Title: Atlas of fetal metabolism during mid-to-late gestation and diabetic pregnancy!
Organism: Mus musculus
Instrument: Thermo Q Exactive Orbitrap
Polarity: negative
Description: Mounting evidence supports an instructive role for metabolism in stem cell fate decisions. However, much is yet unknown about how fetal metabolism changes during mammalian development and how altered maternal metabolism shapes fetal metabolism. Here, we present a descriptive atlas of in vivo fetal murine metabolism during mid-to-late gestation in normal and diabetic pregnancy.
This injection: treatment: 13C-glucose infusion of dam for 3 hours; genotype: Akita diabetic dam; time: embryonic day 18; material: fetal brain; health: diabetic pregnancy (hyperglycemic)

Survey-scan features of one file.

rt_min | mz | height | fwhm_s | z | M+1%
6.71 | 271.9591 | 6.9e4 | 25 | - | -
6.71 | 239.0293 | 5.4e4 | 13 | - | -
6.71 | 257.8183 | 5.3e4 | 13 | - | -
6.71 | 330.9178 | 4.6e4 | 13 | - | -
6.71 | 312.9075 | 4.3e4 | 13 | - | -
6.71 | 265.0017 | 4.2e4 | 31 | - | -
6.71 | 268.9295 | 3.7e4 | 16 | - | -
6.71 | 324.0971 | 3.1e4 | 19 | - | -
6.71 | 379.0146 | 2.9e4 | 19 | - | -
6.76 | 199.8038 | 2.1e5 | 13 | - | -
6.76 | 285.0447 | 1.6e5 | 19 | - | -
6.76 | 92.9265 | 1.5e5 | 22 | - | -
6.76 | 184.0805 | 1.3e5 | 25 | - | -
6.76 | 94.9236 | 1.1e5 | 22 | - | -
6.76 | 269.0150 | 7.8e4 | 19 | - | -
6.76 | 267.0173 | 7.3e4 | 16 | - | -
6.76 | 357.0663 | 6.2e4 | 41 | - | -
6.76 | 226.9861 | 6.1e4 | 22 | - | -
6.76 | 572.0776 | 6.0e4 | 19 | - | -
6.76 | 304.0150 | 5.8e4 | 19 | - | -
6.76 | 227.0314 | 5.7e4 | 34 | - | -
6.76 | 227.0861 | 4.9e4 | 25 | - | -
6.76 | 284.0481 | 4.7e4 | 19 | - | -
6.76 | 190.0498 | 4.3e4 | 22 | - | -
6.76 | 327.0852 | 4.2e4 | 25 | - | -
6.76 | 186.0871 | 4.2e4 | 25 | - | -
6.76 | 306.0118 | 4.1e4 | 13 | - | -
6.76 | 362.0257 | 3.6e4 | 16 | - | -
6.76 | 94.9912 | 3.2e4 | 50 | - | -
6.76 | 217.0819 | 3.1e4 | 13 | - | -
6.76 | 188.0665 | 2.8e4 | 19 | - | -
6.76 | 228.9806 | 2.4e4 | 13 | - | -
6.81 | 220.0572 | 2.3e5 | 22 | 1 | 23
6.81 | 161.0077 | 2.2e5 | 41 | - | -
6.81 | 348.0860 | 1.5e5 | 22 | - | -
6.81 | 280.1029 | 1.5e5 | 22 | 1 | 29
6.81 | 326.0637 | 1.4e5 | 16 | - | -
6.81 | 369.1196 | 1.4e5 | 40 | - | -
6.81 | 381.0832 | 1.3e5 | 22 | - | -
6.81 | 377.1553 | 1.1e5 | 19 | - | -
6.81 | 363.0215 | 9.8e4 | 22 | - | -
6.81 | 174.0394 | 9.4e4 | 38 | - | -
6.81 | 288.9919 | 8.7e4 | 19 | - | -
6.81 | 370.1390 | 8.5e4 | 16 | - | -
6.81 | 373.0976 | 8.2e4 | 19 | - | -
6.81 | 290.9900 | 8.1e4 | 19 | - | -
6.81 | 286.9112 | 8.0e4 | 19 | - | -
6.81 | 245.0061 | 7.7e4 | 34 | - | -
6.81 | 222.0642 | 7.5e4 | 22 | - | -
6.81 | 226.9837 | 7.3e4 | 31 | - | -
6.81 | 227.0359 | 6.5e4 | 19 | - | -
6.81 | 286.1231 | 6.0e4 | 19 | - | -
6.81 | 132.8663 | 5.8e4 | 40 | - | -
6.81 | 196.0636 | 5.4e4 | 22 | - | -
6.81 | 226.9057 | 5.3e4 | 25 | - | -
6.81 | 346.0708 | 5.2e4 | 13 | - | -
6.81 | 209.9329 | 5.1e4 | 19 | - | -
6.81 | 190.0059 | 4.9e4 | 31 | - | -
6.81 | 96.9578 | 4.7e4 | 16 | - | -
6.81 | 236.9620 | 4.6e4 | 12 | - | -
6.81 | 211.0823 | 4.6e4 | 22 | - | -
6.81 | 418.1108 | 4.4e4 | 22 | - | -
6.81 | 380.0866 | 4.2e4 | 16 | - | -
6.81 | 364.9836 | 3.5e4 | 31 | - | -
6.81 | 374.1452 | 3.2e4 | 16 | - | -
6.81 | 291.0648 | 2.7e4 | 13 | - | -
6.81 | 170.8321 | 2.5e4 | 19 | - | -
6.87 | 246.0459 | 2.3e5 | 41 | - | -
6.87 | 185.0111 | 2.0e5 | 22 | - | -
6.87 | 319.0022 | 2.0e5 | 19 | 1 | 13
6.87 | 195.0092 | 2.0e5 | 16 | - | -
6.87 | 242.0330 | 1.5e5 | 19 | - | -
6.87 | 381.0299 | 1.4e5 | 41 | - | -
6.87 | 308.1145 | 1.3e5 | 19 | - | -
6.87 | 247.0492 | 1.3e5 | 19 | - | -
6.87 | 344.0740 | 1.3e5 | 19 | - | -
6.87 | 244.0220 | 1.3e5 | 22 | - | -
6.87 | 209.0654 | 1.1e5 | 25 | - | -
6.87 | 311.1077 | 1.0e5 | 22 | - | -
6.87 | 178.0052 | 9.4e4 | 16 | - | -
6.87 | 366.0561 | 9.0e4 | 16 | - | -
6.87 | 305.0439 | 7.9e4 | 68 | - | -
6.87 | 274.1765 | 7.3e4 | 25 | - | -
6.87 | 238.9598 | 5.0e4 | 12 | - | -
6.87 | 250.0495 | 4.5e4 | 16 | - | -
6.87 | 399.1299 | 4.5e4 | 13 | - | -
6.87 | 191.0658 | 3.7e4 | 19 | - | -
6.87 | 321.0474 | 3.5e4 | 16 | - | -
6.87 | 203.1026 | 2.9e4 | 16 | - | -
6.87 | 250.0592 | 2.9e4 | 13 | - | -
6.87 | 390.9804 | 2.6e4 | 22 | - | -
6.87 | 228.9532 | 2.6e4 | 22 | - | -
6.91 | 431.1027 | 2.1e5 | 22 | 1 | 21
6.91 | 144.0049 | 1.6e5 | 31 | - | -
6.91 | 429.1398 | 1.5e5 | 19 | - | -
6.91 | 259.0902 | 1.3e5 | 12 | - | -
6.91 | 74.0231 | 1.0e5 | 22 | - | -
6.91 | 114.0293 | 8.5e4 | 16 | - | -
6.91 | 214.9952 | 8.1e4 | 28 | - | -
6.91 | 118.0460 | 7.0e4 | 15 | - | -
